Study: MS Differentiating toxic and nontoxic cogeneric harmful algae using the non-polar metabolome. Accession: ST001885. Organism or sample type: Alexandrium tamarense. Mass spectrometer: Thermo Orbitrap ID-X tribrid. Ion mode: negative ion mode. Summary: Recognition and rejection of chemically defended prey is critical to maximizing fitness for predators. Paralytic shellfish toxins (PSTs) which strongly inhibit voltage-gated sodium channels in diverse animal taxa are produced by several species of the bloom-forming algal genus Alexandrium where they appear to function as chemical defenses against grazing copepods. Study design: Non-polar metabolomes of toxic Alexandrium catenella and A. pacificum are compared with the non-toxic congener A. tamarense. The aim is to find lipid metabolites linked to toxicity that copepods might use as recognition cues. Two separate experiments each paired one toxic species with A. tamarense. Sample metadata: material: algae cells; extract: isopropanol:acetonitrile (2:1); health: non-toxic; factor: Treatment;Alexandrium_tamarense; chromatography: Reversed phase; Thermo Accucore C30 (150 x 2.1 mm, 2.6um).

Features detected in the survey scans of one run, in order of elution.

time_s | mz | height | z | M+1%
345 | 1080.557 | 1.5e5 | - | -
345 | 1007.485 | 1.2e5 | - | -
345 | 742.530 | 1.1e5 | - | -
345 | 1100.520 | 5.9e5 | - | -
345 | 1096.526 | 2.2e5 | - | -
345 | 1039.550 | 1.2e5 | - | -
345 | 226.995 | 1.2e5 | - | -
346 | 895.504 | 3.3e5 | 1 | 70
346 | 1071.519 | 1.6e5 | - | -
346 | 975.808 | 1.4e5 | - | -
347 | 628.552 | 4.7e5 | 1 | 33
347 | 173.436 | 4.3e5 | - | -
347 | 1027.530 | 2.4e5 | - | -
347 | 974.818 | 2.2e5 | - | -
347 | 1568.099 | 1.4e5 | - | -
347 | 1850.902 | 1.3e5 | - | -
347 | 1000.703 | 1.0e5 | - | -
347 | 1900.089 | 9.9e4 | - | -
347 | 1896.082 | 3.3e5 | 1 | 125
347 | 1057.504 | 2.9e5 | 1 | 67
347 | 982.528 | 2.1e5 | - | -
347 | 1990.067 | 1.8e5 | 1 | 124
347 | 992.376 | 1.8e5 | 1 | 87
347 | 1132.472 | 1.5e5 | - | -
347 | 1673.917 | 1.5e5 | - | -
347 | 1133.530 | 1.2e5 | - | -
347 | 601.029 | 1.1e5 | - | -
348 | 1083.466 | 2.0e5 | 1 | 61
348 | 1038.546 | 1.8e5 | - | -
348 | 1115.509 | 1.7e5 | 1 | 69
348 | 1072.524 | 1.3e5 | - | -
348 | 969.524 | 4.5e5 | 1 | 88
348 | 173.435 | 2.9e5 | - | -
348 | 989.549 | 2.7e5 | - | -
348 | 1910.067 | 2.0e5 | 1 | 79
348 | 1028.532 | 1.3e5 | - | -
348 | 1081.559 | 1.1e5 | - | -
349 | 1101.522 | 4.2e5 | - | -
349 | 1095.523 | 2.9e5 | - | -
349 | 200.859 | 1.9e5 | - | -
349 | 1744.122 | 1.6e5 | - | -
349 | 1134.534 | 1.5e5 | - | -
349 | 988.709 | 1.4e5 | - | -
349 | 1115.540 | 1.4e5 | 1 | 58
349 | 1231.718 | 1.3e5 | 1 | 79
349 | 1197.543 | 1.2e5 | - | -
349 | 1113.499 | 1.2e5 | - | -
349 | 1119.515 | 3.1e5 | - | -
349 | 1503.080 | 1.5e5 | - | -
349 | 1505.087 | 1.4e5 | - | -
349 | 1041.498 | 1.3e5 | - | -
349 | 1179.553 | 1.0e5 | - | -
349 | 417.017 | 9.7e4 | - | -
350 | 825.604 | 1.4e5 | 1 | 60
350 | 600.512 | 4.1e5 | 1 | 38
350 | 922.506 | 3.9e5 | 1 | 41
350 | 627.531 | 1.2e5 | - | -
350 | 872.564 | 1.2e5 | - | -
350 | 1035.497 | 9.7e4 | - | -
351 | 795.489 | 1.6e5 | - | -
351 | 775.621 | 1.0e5 | - | -
351 | 748.503 | 2.6e5 | - | -
351 | 1906.051 | 2.5e5 | 1 | 146
352 | 921.503 | 6.0e5 | - | -
352 | 1120.518 | 2.1e5 | 1 | 40
352 | 923.510 | 1.3e5 | 1 | 55
352 | 1574.049 | 1.2e5 | 1 | 101
352 | 1095.715 | 1.1e5 | - | -
352 | 1016.569 | 1.1e5 | 1 | 88
353 | 1957.072 | 4.4e5 | 1 | 133
353 | 1009.555 | 3.0e5 | 1 | 66
353 | 1043.597 | 1.9e5 | - | -
353 | 981.524 | 1.6e5 | - | -
353 | 212.911 | 1.5e5 | - | -
353 | 608.526 | 1.5e5 | - | -
353 | 583.038 | 1.0e5 | - | -
353 | 1662.873 | 3.4e5 | 1 | 103
353 | 680.515 | 3.1e5 | - | -
353 | 1576.048 | 2.2e5 | 1 | 118
353 | 248.961 | 1.8e5 | - | -
353 | 551.517 | 1.6e5 | - | -
353 | 1013.550 | 1.2e5 | 1 | 85
353 | 817.580 | 1.1e5 | - | -
354 | 1086.519 | 2.7e5 | 1 | 105
354 | 1258.005 | 2.1e5 | 1 | 90
354 | 1044.600 | 2.0e5 | - | -
354 | 156.981 | 2.0e5 | - | -
354 | 174.956 | 1.4e5 | - | -
354 | 159.975 | 4.6e5 | - | -
354 | 969.525 | 3.3e5 | - | -
354 | 1008.502 | 1.9e5 | 1 | 93
354 | 1123.711 | 1.6e5 | 1 | 102
354 | 671.483 | 1.2e5 | - | -
355 | 953.530 | 1.6e5 | 1 | 95
355 | 699.568 | 1.5e5 | 1 | 39
355 | 1013.576 | 1.0e5 | - | -
355 | 1765.952 | 9.9e4 | - | -
356 | 1002.536 | 2.5e5 | 1 | 85
356 | 1069.613 | 2.2e5 | 1 | 64
356 | 707.527 | 1.5e5 | - | -
356 | 951.513 | 1.0e5 | 1 | 75
356 | 1848.044 | 9.7e4 | 1 | 115
356 | 883.524 | 6.1e5 | 1 | 61
356 | 1368.731 | 3.5e5 | 1 | 77
356 | 1382.750 | 1.7e5 | 1 | 66
356 | 672.871 | 1.7e5 | 2 | 51
357 | 912.504 | 2.7e5 | 1 | 35
357 | 387.026 | 1.2e5 | - | -
357 | 899.474 | 1.1e5 | 1 | 37
358 | 1027.566 | 4.1e5 | 1 | 55
358 | 276.992 | 9.8e4 | - | -
358 | 1097.698 | 1.8e5 | 1 | 73
358 | 391.001 | 1.2e5 | - | -
358 | 1775.012 | 1.2e5 | 1 | 96
358 | 1013.577 | 9.7e4 | 1 | 55
359 | 977.490 | 2.6e5 | 1 | 68
359 | 1109.773 | 1.8e5 | 1 | 84
359 | 469.030 | 1.3e5 | - | -
359 | 1252.777 | 1.8e5 | 1 | 62
360 | 1145.731 | 3.2e5 | 1 | 71
360 | 809.609 | 1.3e5 | 1 | 56
360 | 440.998 | 9.8e4 | - | -
361 | 291.008 | 1.3e5 | - | -
361 | 1860.081 | 1.2e5 | 1 | 122
363 | 1946.153 | 5.5e5 | 1 | 151
363 | 987.544 | 2.5e5 | 1 | 44
363 | 986.541 | 2.3e5 | - | -
363 | 355.019 | 1.4e5 | - | -
363 | 308.998 | 1.3e5 | - | -
363 | 1131.552 | 1.2e5 | 1 | 90
363 | 1441.896 | 1.2e5 | 1 | 82
364 | 423.007 | 1.2e5 | - | -
365 | 299.099 | 2.7e5 | - | -
365 | 1013.576 | 1.2e5 | - | -
365 | 719.594 | 1.9e5 | 1 | 44
366 | 1563.136 | 2.8e5 | 1 | 127
366 | 259.002 | 1.7e5 | - | -
366 | 437.023 | 1.1e5 | - | -
366 | 341.145 | 1.0e5 | - | -
366 | 749.499 | 1.6e5 | 1 | 51
366 | 345.104 | 1.6e5 | - | -
367 | 681.512 | 3.0e5 | 1 | 45
367 | 419.032 | 1.1e5 | - | -
367 | 808.570 | 1.0e5 | 1 | 47
368 | 638.553 | 4.9e5 | 1 | 58
368 | 1170.089 | 3.5e5 | 1 | 95
368 | 762.548 | 2.9e5 | 1 | 41
368 | 752.531 | 2.6e5 | 1 | 39
368 | 712.551 | 2.2e5 | - | -
368 | 744.557 | 1.8e5 | 1 | 41
368 | 730.541 | 1.7e5 | 1 | 33
368 | 1142.098 | 1.6e5 | 1 | 102
368 | 706.541 | 1.5e5 | - | -
368 | 637.557 | 1.3e5 | - | -
368 | 883.667 | 1.3e5 | 1 | 51
368 | 826.560 | 1.1e5 | - | -
368 | 776.564 | 1.1e5 | - | -
368 | 702.454 | 9.8e4 | - | -
368 | 566.551 | 5.0e5 | 1 | 32
368 | 724.540 | 4.6e5 | 1 | 49
368 | 1565.141 | 1.9e5 | 1 | 45
368 | 712.482 | 1.5e5 | 1 | 41
368 | 709.574 | 1.1e5 | - | -
369 | 158.975 | 5.4e5 | - | -
369 | 1606.130 | 9.9e4 | 1 | 97
369 | 1266.675 | 1.4e5 | - | -
370 | 1962.149 | 6.1e5 | - | -
370 | 1018.512 | 4.6e5 | 1 | 52
370 | 1063.564 | 3.4e5 | - | -
370 | 1533.125 | 1.6e5 | 1 | 113
370 | 1967.159 | 1.5e5 | 1 | 46
370 | 1161.562 | 1.5e5 | - | -
370 | 1987.088 | 1.2e5 | - | -
370 | 998.578 | 4.5e5 | 1 | 32
370 | 1085.536 | 1.6e5 | - | -
370 | 1110.557 | 1.2e5 | - | -
370 | 1191.740 | 1.1e5 | - | -
371 | 1124.557 | 1.8e5 | - | -
371 | 200.859 | 1.4e5 | - | -
371 | 433.012 | 1.3e5 | - | -
371 | 1576.132 | 3.6e5 | 1 | 105
371 | 1083.564 | 2.2e5 | - | -
371 | 1067.581 | 1.9e5 | - | -
371 | 1431.881 | 1.5e5 | - | -
371 | 1257.582 | 1.4e5 | - | -
371 | 1418.749 | 1.4e5 | 1 | 60
371 | 1144.544 | 1.3e5 | - | -
371 | 1160.503 | 1.2e5 | - | -
372 | 1028.560 | 3.4e5 | 1 | 83
372 | 1952.145 | 2.2e5 | 1 | 186
372 | 1100.555 | 2.0e5 | - | -
372 | 1122.701 | 1.9e5 | - | -
372 | 697.879 | 1.9e5 | - | -
372 | 1332.854 | 1.3e5 | - | -
372 | 1144.575 | 1.2e5 | - | -
372 | 1020.788 | 1.2e5 | - | -
372 | 696.578 | 1.1e5 | - | -
372 | 1143.541 | 1.0e5 | - | -
373 | 1396.766 | 6.3e5 | 1 | 87
373 | 1111.497 | 2.2e5 | 1 | 67
